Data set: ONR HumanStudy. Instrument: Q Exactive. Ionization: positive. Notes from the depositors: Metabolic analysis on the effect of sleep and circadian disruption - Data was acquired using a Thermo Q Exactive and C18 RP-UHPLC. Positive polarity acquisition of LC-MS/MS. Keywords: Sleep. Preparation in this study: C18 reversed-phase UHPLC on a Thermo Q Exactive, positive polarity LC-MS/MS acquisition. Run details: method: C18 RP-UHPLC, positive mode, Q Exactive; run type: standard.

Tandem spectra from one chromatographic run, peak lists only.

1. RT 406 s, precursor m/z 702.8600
| M/Z | rel. int. |
| --- | --- |
| 71.0861 | 5 |
| 72.0896 | 3 |
| 89.0600 | 3 |
| 90.9765 | 90 |
| 133.0875 | 3 |
| 142.8896 | 3 |
| 158.9640 | 83 |
| 159.9090 | 3 |
| 159.9692 | 3 |
| 171.0143 | 3 |
| 197.0042 | 3 |
| 226.9311 | 5 |
| 226.9513 | 100 |
| 294.9433 | 12 |
| 327.2313 | 4 |
| 362.9330 | 4 |
| 373.2370 | 3 |
| 638.2515 | 3 |

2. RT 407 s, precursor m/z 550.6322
| M/Z | rel. int. |
| --- | --- |
| 57.0703 | 3 |
| 58.9349 | 3 |
| 74.9090 | 2 |
| 90.9775 | 3 |
| 240.7872 | 3 |
| 250.1751 | 3 |
| 296.3417 | 3 |
| 298.3484 | 6 |
| 373.2355 | 3 |
| 484.3455 | 3 |
| 550.6288 | 100 |

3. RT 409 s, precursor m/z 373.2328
| M/Z | rel. int. |
| --- | --- |
| 81.0708 | 3 |
| 90.9766 | 100 |
| 99.1155 | 2 |
| 158.8148 | 2 |
| 170.9658 | 4 |
| 189.1920 | 3 |
| 209.0224 | 3 |
| 298.0376 | 3 |
| 327.2262 | 100 |
| 328.2298 | 26 |
| 329.2473 | 3 |
| 373.2350 | 23 |

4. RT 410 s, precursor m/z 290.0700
| M/Z | rel. int. |
| --- | --- |
| 57.0707 | 4 |
| 71.0860 | 3 |
| 80.9487 | 4 |
| 81.9887 | 3 |
| 89.0602 | 5 |
| 90.9771 | 4 |
| 125.9983 | 11 |
| 139.9238 | 11 |
| 150.9937 | 5 |
| 163.0195 | 13 |
| 166.9712 | 7 |
| 181.9514 | 3 |
| 189.1883 | 3 |
| 199.1505 | 3 |
| 265.0463 | 21 |
| 267.0584 | 100 |
| 268.0647 | 5 |
| 269.0558 | 32 |

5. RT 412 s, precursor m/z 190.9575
| M/Z | rel. int. |
| --- | --- |
| 62.9824 | 1 |
| 106.9053 | 2 |
| 107.9677 | 1 |
| 108.9042 | 100 |
| 121.9661 | 11 |
| 123.9647 | 11 |
| 133.0660 | 2 |
| 144.9832 | 1 |
| 146.0983 | 4 |
| 146.9814 | 2 |
| 149.0733 | 1 |
| 149.0844 | 5 |
| 149.9307 | 66 |
| 150.9347 | 1 |
| 150.9989 | 1 |
| 167.9436 | 17 |
| 190.9598 | 2 |

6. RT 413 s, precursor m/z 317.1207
| M/Z | rel. int. |
| --- | --- |
| 53.9092 | 2 |
| 56.9561 | 2 |
| 80.9486 | 11 |
| 82.9453 | 3 |
| 90.9773 | 4 |
| 107.9674 | 4 |
| 113.0607 | 4 |
| 116.0352 | 2 |
| 122.0981 | 2 |
| 176.1922 | 2 |
| 181.9517 | 12 |
| 208.7814 | 2 |
| 271.1158 | 3 |
| 301.1844 | 4 |
| 317.1200 | 100 |

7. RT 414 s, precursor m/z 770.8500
| M/Z | rel. int. |
| --- | --- |
| 59.0501 | 5 |
| 66.9849 | 3 |
| 86.9010 | 3 |
| 90.9778 | 85 |
| 118.0699 | 4 |
| 158.9664 | 68 |
| 226.9313 | 10 |
| 226.9554 | 100 |
| 241.8729 | 4 |
| 261.9965 | 4 |
| 294.9441 | 16 |
| 362.9303 | 7 |
| 404.1165 | 4 |
| 501.7045 | 4 |
| 565.1496 | 5 |
| 634.1984 | 4 |
| 639.0378 | 4 |

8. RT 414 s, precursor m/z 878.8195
| M/Z | rel. int. |
| --- | --- |
| 52.9093 | 4 |
| 60.0607 | 3 |
| 184.0731 | 29 |
| 231.1295 | 3 |
| 255.2351 | 23 |
| 256.2370 | 5 |
| 283.2620 | 100 |
| 284.2700 | 17 |
| 311.2982 | 20 |
| 312.3000 | 4 |
| 465.0424 | 4 |

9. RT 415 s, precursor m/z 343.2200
| M/Z | rel. int. |
| --- | --- |
| 69.9210 | 4 |
| 89.0597 | 38 |
| 90.9774 | 27 |
| 107.9678 | 27 |
| 133.0787 | 5 |
| 133.0876 | 23 |
| 299.1998 | 22 |
| 327.2073 | 7 |
| 343.2212 | 100 |

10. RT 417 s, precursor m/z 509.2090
| M/Z | rel. int. |
| --- | --- |
| 71.0861 | 4 |
| 81.1098 | 4 |
| 89.0600 | 6 |
| 90.9765 | 70 |
| 133.0870 | 5 |
| 143.8538 | 4 |
| 158.9658 | 6 |
| 254.2511 | 16 |
| 282.2811 | 8 |
| 327.2261 | 100 |
| 328.2353 | 22 |
| 349.6984 | 4 |
| 373.2329 | 76 |
| 374.2437 | 22 |
| 422.3843 | 5 |
| 433.7815 | 5 |

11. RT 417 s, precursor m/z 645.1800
| M/Z | rel. int. |
| --- | --- |
| 59.0499 | 6 |
| 90.9766 | 64 |
| 238.0426 | 6 |
| 327.2253 | 65 |
| 328.2348 | 23 |
| 370.7517 | 5 |
| 373.2324 | 100 |
| 374.2405 | 27 |
| 456.7114 | 7 |

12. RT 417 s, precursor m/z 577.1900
| M/Z | rel. int. |
| --- | --- |
| 73.0292 | 6 |
| 90.9766 | 89 |
| 103.9295 | 5 |
| 138.8465 | 6 |
| 158.9662 | 7 |
| 327.2258 | 70 |
| 328.2330 | 12 |
| 343.1373 | 5 |
| 373.2321 | 100 |
| 374.1980 | 7 |
| 374.2416 | 26 |
| 463.3016 | 6 |

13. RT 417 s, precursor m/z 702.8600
| M/Z | rel. int. |
| --- | --- |
| 57.0707 | 3 |
| 71.0863 | 4 |
| 85.1021 | 2 |
| 89.0604 | 3 |
| 90.9766 | 100 |
| 123.1172 | 2 |
| 153.9831 | 2 |
| 158.9639 | 82 |
| 159.9685 | 2 |
| 226.9514 | 97 |
| 227.9585 | 3 |
| 294.9375 | 18 |
| 362.9269 | 3 |

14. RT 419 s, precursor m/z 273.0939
| M/Z | rel. int. |
| --- | --- |
| 62.9824 | 1 |
| 80.9485 | 1 |
| 90.9774 | 1 |
| 118.9729 | 4 |
| 150.1026 | 7 |
| 201.1655 | 1 |
| 232.1584 | 1 |
| 233.0790 | 3 |
| 263.0538 | 1 |
| 273.0938 | 100 |

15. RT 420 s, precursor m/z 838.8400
| M/Z | rel. int. |
| --- | --- |
| 73.0290 | 13 |
| 74.9303 | 6 |
| 83.8698 | 6 |
| 90.9766 | 69 |
| 152.8181 | 6 |
| 158.9662 | 88 |
| 159.9203 | 6 |
| 195.7714 | 6 |
| 226.9310 | 12 |
| 226.9512 | 100 |
| 227.9596 | 8 |
| 255.1705 | 6 |
| 294.9413 | 24 |
| 362.9310 | 8 |

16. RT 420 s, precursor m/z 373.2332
| M/Z | rel. int. |
| --- | --- |
| 62.9824 | 2 |
| 89.0604 | 3 |
| 90.9765 | 100 |
| 91.9293 | 2 |
| 93.9971 | 2 |
| 170.9660 | 5 |
| 201.1831 | 3 |
| 327.2266 | 85 |
| 328.2295 | 20 |
| 373.2343 | 22 |

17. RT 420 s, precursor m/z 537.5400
| M/Z | rel. int. |
| --- | --- |
| 71.0863 | 5 |
| 81.8934 | 4 |
| 90.9774 | 23 |
| 94.9182 | 4 |
| 100.9759 | 4 |
| 110.9667 | 5 |
| 128.9540 | 6 |
| 153.9738 | 4 |
| 158.9656 | 10 |
| 167.0574 | 5 |
| 266.9833 | 5 |
| 281.2945 | 38 |
| 282.2828 | 100 |
| 283.2828 | 32 |
| 299.3098 | 30 |
| 344.4000 | 5 |
| 427.9493 | 5 |
| 537.5436 | 5 |

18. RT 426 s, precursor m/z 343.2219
| M/Z | rel. int. |
| --- | --- |
| 51.0674 | 5 |
| 53.0560 | 6 |
| 89.0606 | 38 |
| 90.9775 | 38 |
| 107.9669 | 44 |
| 133.0877 | 37 |
| 136.0634 | 5 |
| 161.1117 | 6 |
| 196.9780 | 7 |
| 299.2006 | 25 |
| 327.2054 | 8 |
| 343.2208 | 100 |

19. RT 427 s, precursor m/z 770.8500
| M/Z | rel. int. |
| --- | --- |
| 53.0111 | 2 |
| 59.0498 | 4 |
| 90.9766 | 77 |
| 91.9804 | 3 |
| 95.0858 | 3 |
| 158.9639 | 74 |
| 226.9307 | 5 |
| 226.9514 | 100 |
| 245.7343 | 3 |
| 294.9375 | 23 |
| 373.2395 | 4 |
| 720.6852 | 3 |

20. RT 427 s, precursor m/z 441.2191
| M/Z | rel. int. |
| --- | --- |
| 57.0706 | 7 |
| 59.0612 | 18 |
| 67.0654 | 4 |
| 71.0862 | 9 |
| 73.0290 | 5 |
| 85.1018 | 6 |
| 89.0605 | 26 |
| 90.9765 | 100 |
| 121.0654 | 4 |
| 133.0877 | 17 |
| 141.1646 | 4 |
| 158.9655 | 7 |
| 170.9661 | 6 |
| 327.2263 | 87 |
| 328.2368 | 25 |
| 338.2392 | 4 |
| 373.2325 | 89 |
| 374.2433 | 20 |

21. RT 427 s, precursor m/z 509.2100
| M/Z | rel. int. |
| --- | --- |
| 89.0605 | 22 |
| 90.9765 | 96 |
| 95.0441 | 5 |
| 121.1648 | 4 |
| 140.1752 | 5 |
| 158.9656 | 18 |
| 238.9309 | 5 |
| 238.9539 | 7 |
| 327.2259 | 100 |
| 328.2365 | 31 |
| 373.2315 | 89 |
| 374.2417 | 25 |

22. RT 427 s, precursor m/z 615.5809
| M/Z | rel. int. |
| --- | --- |
| 71.0861 | 4 |
| 85.1021 | 3 |
| 89.0605 | 21 |
| 90.9774 | 20 |
| 94.0874 | 4 |
| 107.9677 | 6 |
| 120.1564 | 3 |
| 133.0866 | 5 |
| 343.2286 | 29 |
| 345.2050 | 7 |
| 350.8190 | 4 |
| 365.1499 | 4 |
| 615.5793 | 100 |

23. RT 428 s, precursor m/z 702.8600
| M/Z | rel. int. |
| --- | --- |
| 57.9978 | 2 |
| 61.9219 | 2 |
| 64.9781 | 2 |
| 71.0862 | 2 |
| 89.0600 | 3 |
| 90.9766 | 100 |
| 93.0888 | 2 |
| 158.9640 | 96 |
| 187.1249 | 2 |
| 189.9034 | 2 |
| 226.9310 | 6 |
| 226.9512 | 97 |
| 294.9378 | 21 |
| 362.9308 | 4 |
| 407.6749 | 2 |

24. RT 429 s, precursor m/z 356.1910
| M/Z | rel. int. |
| --- | --- |
| 50.0050 | 6 |
| 69.0457 | 6 |
| 73.0286 | 100 |
| 80.9486 | 9 |
| 89.0605 | 63 |
| 90.9774 | 32 |
| 117.0557 | 7 |
| 133.0874 | 41 |
| 138.0859 | 8 |
| 162.9997 | 8 |
| 177.1147 | 8 |
| 205.1100 | 7 |
| 232.8313 | 7 |
| 283.1786 | 33 |
| 315.1966 | 38 |
| 316.1969 | 9 |
| 339.2321 | 9 |

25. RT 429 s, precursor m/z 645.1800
| M/Z | rel. int. |
| --- | --- |
| 59.0497 | 6 |
| 72.8822 | 5 |
| 90.9766 | 57 |
| 110.0252 | 5 |
| 140.9816 | 6 |
| 158.9659 | 8 |
| 218.1439 | 5 |
| 226.9564 | 6 |
| 327.2319 | 59 |
| 328.2346 | 11 |
| 373.2326 | 100 |
| 374.2400 | 12 |
| 510.2202 | 6 |

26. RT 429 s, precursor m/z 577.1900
| M/Z | rel. int. |
| --- | --- |
| 73.0290 | 8 |
| 90.9766 | 86 |
| 158.9660 | 9 |
| 170.9662 | 7 |
| 189.7703 | 6 |
| 193.9188 | 6 |
| 327.2262 | 73 |
| 328.2344 | 8 |
| 373.2324 | 100 |
| 374.2415 | 13 |
| 409.6508 | 5 |

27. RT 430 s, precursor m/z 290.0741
| M/Z | rel. int. |
| --- | --- |
| 53.0818 | 3 |
| 67.9945 | 3 |
| 71.0086 | 3 |
| 71.0862 | 6 |
| 89.0603 | 7 |
| 125.9986 | 14 |
| 139.9240 | 9 |
| 150.9949 | 6 |
| 163.0201 | 20 |
| 166.9714 | 8 |
| 265.0463 | 17 |
| 267.0588 | 100 |
| 268.0645 | 14 |
| 269.0606 | 46 |

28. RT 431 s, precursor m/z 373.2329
| M/Z | rel. int. |
| --- | --- |
| 59.0499 | 2 |
| 60.9356 | 2 |
| 90.9766 | 100 |
| 101.8967 | 2 |
| 158.9648 | 3 |
| 170.9657 | 4 |
| 327.2263 | 88 |
| 328.2312 | 20 |
| 360.8656 | 2 |

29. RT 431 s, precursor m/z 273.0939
| M/Z | rel. int. |
| --- | --- |
| 54.9338 | 1 |
| 62.9825 | 1 |
| 64.9879 | 1 |
| 80.9488 | 1 |
| 90.9773 | 1 |
| 118.9729 | 4 |
| 150.1025 | 10 |
| 150.8123 | 1 |
| 167.0136 | 1 |
| 176.1771 | 1 |
| 203.1454 | 1 |
| 205.0464 | 1 |
| 232.1571 | 1 |
| 233.0791 | 3 |
| 273.0940 | 100 |

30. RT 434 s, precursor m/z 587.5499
| M/Z | rel. int. |
| --- | --- |
| 80.9486 | 3 |
| 90.9772 | 5 |
| 93.0765 | 3 |
| 101.8869 | 2 |
| 128.9026 | 2 |
| 158.9651 | 4 |
| 230.0611 | 3 |
| 315.1953 | 13 |
| 316.1974 | 4 |
| 357.4091 | 2 |
| 409.0463 | 2 |
| 433.8214 | 3 |
| 461.1495 | 3 |
| 587.5482 | 100 |

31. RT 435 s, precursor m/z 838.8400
| M/Z | rel. int. |
| --- | --- |
| 57.0706 | 3 |
| 73.0291 | 6 |
| 90.9765 | 59 |
| 158.9640 | 66 |
| 226.9514 | 100 |
| 294.7738 | 4 |
| 294.9396 | 24 |
| 362.9330 | 4 |
| 436.7345 | 4 |
| 721.8442 | 4 |
| 807.8699 | 4 |

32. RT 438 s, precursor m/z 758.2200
| M/Z | rel. int. |
| --- | --- |
| 59.0495 | 79 |
| 73.0476 | 15 |
| 91.0573 | 56 |
| 117.0925 | 19 |
| 149.0468 | 18 |
| 167.0554 | 46 |
| 173.1553 | 8 |
| 184.0753 | 9 |
| 221.0872 | 6 |
| 225.0433 | 25 |
| 239.0988 | 35 |
| 281.0546 | 17 |
| 285.0120 | 8 |
| 299.0606 | 100 |
| 300.0616 | 26 |
| 344.9804 | 8 |
| 359.0355 | 36 |
| 360.0347 | 8 |

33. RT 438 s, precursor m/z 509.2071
| M/Z | rel. int. |
| --- | --- |
| 57.0705 | 5 |
| 89.0602 | 8 |
| 90.9766 | 100 |
| 133.0870 | 4 |
| 158.9651 | 4 |
| 170.9671 | 4 |
| 183.0689 | 4 |
| 293.2394 | 4 |
| 327.2260 | 93 |
| 328.2356 | 18 |
| 373.2326 | 86 |
| 374.2388 | 10 |
| 391.8664 | 4 |

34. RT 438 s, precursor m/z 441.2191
| M/Z | rel. int. |
| --- | --- |
| 57.0706 | 5 |
| 59.0612 | 19 |
| 71.0863 | 9 |
| 73.0291 | 5 |
| 85.1017 | 8 |
| 89.0604 | 28 |
| 90.9765 | 100 |
| 99.1177 | 5 |
| 133.0874 | 6 |
| 158.9540 | 6 |
| 158.9659 | 27 |
| 170.9655 | 5 |
| 271.1555 | 8 |
| 271.3071 | 5 |
| 327.2264 | 80 |
| 328.2345 | 19 |
| 373.2327 | 85 |
| 374.2422 | 22 |

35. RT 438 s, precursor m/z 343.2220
| M/Z | rel. int. |
| --- | --- |
| 64.9631 | 3 |
| 80.9485 | 7 |
| 87.0451 | 4 |
| 89.0596 | 30 |
| 90.9774 | 24 |
| 106.0611 | 4 |
| 107.9679 | 25 |
| 121.9406 | 4 |
| 125.8819 | 4 |
| 133.0875 | 20 |
| 140.9609 | 6 |
| 163.0773 | 4 |
| 257.3093 | 4 |
| 299.1975 | 13 |
| 316.7834 | 4 |
| 334.1168 | 5 |
| 343.2216 | 100 |

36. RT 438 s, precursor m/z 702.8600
| M/Z | rel. int. |
| --- | --- |
| 57.0708 | 1 |
| 89.0602 | 2 |
| 90.9766 | 100 |
| 94.0358 | 2 |
| 103.8542 | 2 |
| 158.9641 | 78 |
| 177.0969 | 2 |
| 180.0913 | 2 |
| 226.9314 | 4 |
| 226.9514 | 90 |
| 227.9572 | 3 |
| 234.8692 | 2 |
| 238.2140 | 2 |
| 262.8353 | 2 |
| 294.9429 | 15 |
| 362.9322 | 7 |
| 393.4668 | 2 |
| 419.7415 | 2 |

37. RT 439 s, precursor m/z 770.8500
| M/Z | rel. int. |
| --- | --- |
| 51.0248 | 2 |
| 51.0598 | 2 |
| 56.0633 | 2 |
| 90.9765 | 81 |
| 127.1366 | 3 |
| 158.9640 | 90 |
| 170.8277 | 2 |
| 171.9736 | 3 |
| 184.0758 | 3 |
| 184.8654 | 2 |
| 226.9513 | 100 |
| 267.3141 | 3 |
| 294.9399 | 18 |
| 362.9309 | 5 |

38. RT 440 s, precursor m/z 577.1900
| M/Z | rel. int. |
| --- | --- |
| 73.0291 | 8 |
| 90.9766 | 100 |
| 133.0393 | 5 |
| 158.9658 | 21 |
| 327.2262 | 79 |
| 373.2321 | 80 |
| 374.2428 | 10 |
| 441.2847 | 6 |
| 496.8076 | 6 |
| 519.7989 | 6 |

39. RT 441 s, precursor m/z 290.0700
| M/Z | rel. int. |
| --- | --- |
| 66.9797 | 3 |
| 85.0657 | 4 |
| 90.9772 | 4 |
| 95.0862 | 4 |
| 108.9597 | 3 |
| 125.9985 | 8 |
| 127.9977 | 3 |
| 150.9935 | 4 |
| 154.0173 | 4 |
| 163.0198 | 4 |
| 166.9711 | 5 |
| 181.9521 | 5 |
| 265.0471 | 23 |
| 267.0590 | 100 |
| 268.0637 | 14 |
| 269.0557 | 35 |
| 271.2068 | 4 |
| 290.0740 | 26 |

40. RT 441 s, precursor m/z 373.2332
| M/Z | rel. int. |
| --- | --- |
| 62.9824 | 3 |
| 67.9020 | 2 |
| 90.9766 | 100 |
| 111.0132 | 2 |
| 158.9661 | 8 |
| 170.9649 | 3 |
| 192.0615 | 2 |
| 236.1724 | 2 |
| 257.9628 | 2 |
| 327.2265 | 84 |
| 328.2300 | 22 |
| 329.2478 | 2 |
| 342.0125 | 2 |
| 373.2359 | 20 |

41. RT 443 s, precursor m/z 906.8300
| M/Z | rel. int. |
| --- | --- |
| 73.0473 | 6 |
| 90.9766 | 76 |
| 91.0579 | 10 |
| 143.9787 | 5 |
| 158.9638 | 77 |
| 190.9229 | 5 |
| 190.9410 | 6 |
| 193.8801 | 5 |
| 214.0496 | 6 |
| 226.9514 | 100 |
| 239.0984 | 6 |
| 283.2668 | 8 |
| 284.2701 | 10 |
| 294.9436 | 29 |
| 673.6262 | 7 |
| 733.0230 | 7 |
| 740.0628 | 7 |

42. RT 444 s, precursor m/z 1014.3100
| M/Z | rel. int. |
| --- | --- |
| 53.0484 | 5 |
| 73.0476 | 28 |
| 91.0573 | 100 |
| 167.0570 | 10 |
| 225.0452 | 14 |
| 237.0789 | 69 |
| 238.0821 | 10 |
| 239.0977 | 8 |
| 285.0150 | 32 |
| 299.0635 | 27 |
| 300.0636 | 20 |
| 301.0593 | 11 |
| 355.0752 | 30 |
| 356.0766 | 16 |
| 359.0350 | 35 |
| 759.8217 | 9 |

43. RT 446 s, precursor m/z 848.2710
| M/Z | rel. int. |
| --- | --- |
| 73.0477 | 12 |
| 90.9775 | 11 |
| 91.0573 | 29 |
| 167.0552 | 21 |
| 221.0874 | 9 |
| 225.0426 | 28 |
| 237.0574 | 6 |
| 237.0791 | 100 |
| 238.0837 | 13 |
| 239.0954 | 37 |
| 240.0988 | 14 |
| 241.0945 | 9 |
| 295.1064 | 5 |
| 299.0616 | 20 |
| 327.2307 | 12 |
| 355.0748 | 12 |
| 359.0319 | 7 |
| 373.2393 | 10 |

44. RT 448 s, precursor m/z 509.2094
| M/Z | rel. int. |
| --- | --- |
| 71.0862 | 4 |
| 73.0289 | 4 |
| 89.0602 | 8 |
| 90.9766 | 100 |
| 158.9657 | 16 |
| 170.9659 | 5 |
| 238.9553 | 4 |
| 327.2268 | 80 |
| 328.2350 | 20 |
| 373.2324 | 72 |
| 374.2436 | 17 |
| 487.3206 | 4 |

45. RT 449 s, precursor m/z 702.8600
| M/Z | rel. int. |
| --- | --- |
| 57.0704 | 1 |
| 62.9316 | 1 |
| 72.9158 | 2 |
| 89.0603 | 2 |
| 90.9766 | 96 |
| 158.9640 | 88 |
| 211.1145 | 2 |
| 226.9313 | 5 |
| 226.9514 | 100 |
| 227.9578 | 3 |
| 294.9373 | 18 |
| 362.9305 | 4 |
| 373.2353 | 2 |
| 430.9199 | 2 |
| 485.2697 | 2 |
| 609.4650 | 2 |
| 696.5274 | 2 |

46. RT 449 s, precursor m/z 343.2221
| M/Z | rel. int. |
| --- | --- |
| 56.9141 | 3 |
| 67.8888 | 4 |
| 80.9485 | 8 |
| 89.0598 | 35 |
| 90.9774 | 24 |
| 105.0343 | 6 |
| 107.9679 | 20 |
| 111.1462 | 4 |
| 133.0876 | 18 |
| 137.1336 | 4 |
| 241.0709 | 4 |
| 279.3000 | 4 |
| 299.1996 | 26 |
| 327.2029 | 6 |
| 343.2220 | 100 |

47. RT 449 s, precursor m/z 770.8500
| M/Z | rel. int. |
| --- | --- |
| 59.0499 | 3 |
| 65.9770 | 3 |
| 90.9766 | 100 |
| 158.9639 | 79 |
| 184.0759 | 4 |
| 226.9514 | 96 |
| 294.9427 | 15 |
| 362.9314 | 6 |
| 472.7208 | 3 |
| 518.5499 | 3 |
| 614.1450 | 4 |
| 627.4406 | 4 |
| 640.6906 | 3 |
| 744.6898 | 4 |

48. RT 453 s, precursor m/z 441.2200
| M/Z | rel. int. |
| --- | --- |
| 57.0706 | 5 |
| 59.0611 | 8 |
| 62.9824 | 4 |
| 71.0863 | 6 |
| 85.1017 | 5 |
| 89.0605 | 17 |
| 90.9766 | 100 |
| 133.0871 | 6 |
| 143.9769 | 3 |
| 152.0328 | 3 |
| 157.1708 | 3 |
| 158.9658 | 19 |
| 238.9549 | 4 |
| 327.2265 | 70 |
| 328.2354 | 17 |
| 373.2325 | 51 |
| 374.2421 | 21 |
| 439.2556 | 4 |

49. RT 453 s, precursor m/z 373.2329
| M/Z | rel. int. |
| --- | --- |
| 64.9781 | 2 |
| 68.0500 | 2 |
| 76.8806 | 2 |
| 90.9765 | 100 |
| 152.2007 | 2 |
| 158.9655 | 5 |
| 170.9656 | 3 |
| 213.0486 | 3 |
| 274.8176 | 2 |
| 327.2263 | 96 |
| 328.2296 | 26 |
| 329.2433 | 3 |

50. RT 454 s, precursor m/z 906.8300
| M/Z | rel. int. |
| --- | --- |
| 90.9718 | 11 |
| 90.9766 | 65 |
| 91.0583 | 6 |
| 158.9637 | 60 |
| 226.9513 | 100 |
| 362.9311 | 9 |
| 432.2772 | 6 |

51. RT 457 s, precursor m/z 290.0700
| M/Z | rel. int. |
| --- | --- |
| 57.0705 | 4 |
| 71.0861 | 7 |
| 89.0603 | 5 |
| 90.9773 | 6 |
| 125.9983 | 4 |
| 150.9940 | 8 |
| 151.1250 | 4 |
| 163.0202 | 5 |
| 222.0027 | 6 |
| 265.0477 | 17 |
| 267.0589 | 100 |
| 268.0655 | 7 |
| 269.0606 | 39 |

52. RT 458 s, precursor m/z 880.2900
| M/Z | rel. int. |
| --- | --- |
| 69.0701 | 2 |
| 86.0969 | 4 |
| 145.1565 | 3 |
| 160.9824 | 3 |
| 184.0737 | 32 |
| 185.8782 | 3 |
| 225.0460 | 3 |
| 237.0569 | 6 |
| 237.0789 | 100 |
| 238.0566 | 5 |
| 238.0833 | 42 |
| 239.0770 | 18 |
| 240.8014 | 2 |
| 283.2637 | 18 |
| 284.2690 | 5 |
| 477.8583 | 3 |
| 589.1287 | 3 |

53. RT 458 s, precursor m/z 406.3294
| M/Z | rel. int. |
| --- | --- |
| 59.0612 | 3 |
| 70.9203 | 3 |
| 90.9773 | 8 |
| 135.0029 | 44 |
| 175.9839 | 4 |
| 203.0687 | 6 |
| 277.3324 | 3 |
| 360.3235 | 69 |
| 361.3335 | 20 |
| 406.3288 | 100 |

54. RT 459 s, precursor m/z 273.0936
| M/Z | rel. int. |
| --- | --- |
| 62.9824 | 1 |
| 80.9479 | 9 |
| 85.9196 | 1 |
| 88.0761 | 1 |
| 118.9715 | 5 |
| 124.0877 | 1 |
| 147.9492 | 1 |
| 150.0942 | 1 |
| 150.1044 | 4 |
| 193.0053 | 1 |
| 207.0206 | 1 |
| 216.0229 | 1 |
| 233.0797 | 4 |
| 273.0938 | 100 |

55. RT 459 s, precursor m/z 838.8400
| M/Z | rel. int. |
| --- | --- |
| 57.0707 | 2 |
| 64.9780 | 2 |
| 73.0288 | 1 |
| 85.0365 | 2 |
| 86.0972 | 7 |
| 90.9766 | 77 |
| 138.8298 | 2 |
| 146.9832 | 4 |
| 158.9640 | 86 |
| 184.0734 | 16 |
| 225.9960 | 2 |
| 226.9310 | 5 |
| 226.9513 | 100 |
| 227.9580 | 2 |
| 294.9386 | 20 |
| 362.9325 | 11 |

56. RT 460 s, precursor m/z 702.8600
| M/Z | rel. int. |
| --- | --- |
| 64.9781 | 3 |
| 80.9485 | 1 |
| 89.0603 | 1 |
| 90.9765 | 100 |
| 158.9639 | 91 |
| 159.9687 | 1 |
| 184.0761 | 6 |
| 226.9304 | 4 |
| 226.9513 | 87 |
| 227.9582 | 3 |
| 294.9073 | 2 |
| 294.9376 | 18 |
| 362.9257 | 7 |
| 373.2340 | 1 |

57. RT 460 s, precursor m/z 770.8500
| M/Z | rel. int. |
| --- | --- |
| 64.9782 | 2 |
| 80.9484 | 2 |
| 86.0972 | 5 |
| 90.9766 | 99 |
| 95.8677 | 1 |
| 158.9641 | 99 |
| 159.9688 | 2 |
| 184.0734 | 36 |
| 226.9310 | 4 |
| 226.9514 | 100 |
| 227.9562 | 2 |
| 273.0805 | 1 |
| 294.9382 | 24 |
| 326.8359 | 1 |
| 362.9257 | 10 |
| 430.9201 | 4 |
| 530.8182 | 1 |
| 545.6088 | 1 |
